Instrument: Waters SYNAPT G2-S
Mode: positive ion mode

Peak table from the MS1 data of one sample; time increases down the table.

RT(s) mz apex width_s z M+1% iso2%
1041 606.466 4.1e2 2 - - -
1041 458.813 3.8e2 2 - - -
1041 370.295 3.6e2 6 - - -
1042 406.769 3.8e2 8 - - -
1043 404.308 4.4e2 19 - - -
1043 240.987 3.7e2 7 - - -
1043 564.330 5.5e2 6 - - -
1043 207.005 5.4e2 5 - - -
1043 279.094 6.0e2 6 - - -
1043 744.505 4.9e2 5 - - -
1043 316.248 4.8e2 5 - - -
1043 452.821 4.4e2 5 - - -
1043 474.330 4.1e2 7 - - -
1045 410.791 4.1e2 9 - - -
1045 394.104 3.5e2 6 - - -
1046 481.824 4.9e2 16 - - -
1046 451.323 5.0e2 1 2 61 -
1046 565.335 3.5e2 8 - - -
1046 545.334 4.1e2 4 - - -
1046 507.317 4.4e2 2 - - -
1046 525.412 3.9e2 1 - - -
1046 373.249 3.7e2 5 - - -
1046 552.378 3.4e2 11 - - -
1047 474.314 5.9e2 3 - - -
1047 422.268 4.4e2 4 - - -
1047 254.164 3.8e2 4 - - -
1047 443.298 5.6e2 13 - - -
1047 490.407 4.3e2 5 - - -
1047 563.385 3.7e2 8 - - -
1047 532.306 3.5e2 2 - - -
1047 551.893 3.5e2 2 - - -
1047 242.285 4.2e2 3 - - -
1047 545.341 4.0e2 14 - - -
1048 207.032 4.3e2 4 - - -
1048 393.287 4.0e2 8 - - -
1048 381.802 3.7e2 4 - - -
1048 418.290 4.9e2 2 - - -
1048 410.793 4.3e2 4 - - -
1049 467.279 5.4e2 2 - - -
1049 452.321 5.8e2 4 - - -
1049 225.008 4.6e2 5 - - -
1049 479.269 3.8e2 9 - - -
1049 444.352 3.6e2 3 - - -
1049 460.315 3.5e2 3 - - -
1049 393.323 4.2e2 5 - - -
1050 319.235 4.3e2 2 - - -
1050 338.228 4.2e2 5 - - -
1050 317.700 3.5e2 14 - - -
1050 401.263 3.5e2 10 - - -
1050 550.314 7.0e2 3 - - -
1050 451.319 6.6e2 2 - - -
1050 434.247 6.5e2 3 - - -
1050 501.283 6.2e2 3 - - -
1050 559.886 4.1e2 4 - - -
1050 245.066 3.9e2 7 - - -
1050 295.193 3.9e2 6 - - -
1050 536.883 4.4e2 7 - - -
1050 435.243 3.6e2 1 - - -
1050 332.732 6.2e2 2 2 36 -
1050 443.301 3.9e2 6 - - -
1051 564.334 6.5e2 6 - - -
1051 280.238 4.1e2 3 - - -
1051 278.037 4.1e2 5 - - -
1051 378.090 3.8e2 9 - - -
1051 474.822 3.7e2 4 - - -
1052 335.343 4.1e2 15 - - -
1052 310.192 3.8e2 2 - - -
1052 491.326 6.0e2 4 - - -
1052 474.328 4.7e2 3 - - -
1052 394.106 3.5e2 3 - - -
1053 147.011 4.2e2 8 - - -
1053 396.763 4.7e2 3 - - -
1053 493.327 4.2e2 2 - - -
1053 303.739 5.1e2 4 - - -
1053 589.381 4.6e2 8 - - -
1053 466.821 3.9e2 3 - - -
1053 474.323 5.5e2 5 - - -
1053 369.287 4.3e2 19 - - -
1053 365.748 3.5e2 5 - - -
1053 355.073 3.4e2 3 - - -
1054 478.262 5.9e2 1 - - -
1054 564.328 4.9e2 4 - - -
1054 645.534 3.7e2 2 - - -
1054 354.754 3.7e2 3 - - -
1054 407.262 3.5e2 4 - - -
1054 278.039 3.4e2 2 - - -
1054 565.346 4.8e2 5 - - -
1054 263.210 4.0e2 2 - - -
1054 366.247 4.9e2 1 - - -
1054 634.396 4.2e2 7 - - -
1054 396.270 4.3e2 4 - - -
1055 225.676 4.0e2 3 - - -
1055 158.191 3.5e2 2 - - -
1055 389.255 5.2e2 3 - - -
1055 319.236 4.0e2 3 - - -
1056 394.108 3.6e2 7 - - -
1056 435.236 4.7e2 6 - - -
1056 562.315 4.2e2 5 - - -
1056 381.801 4.0e2 2 - - -
1056 474.316 6.3e2 2 - - -
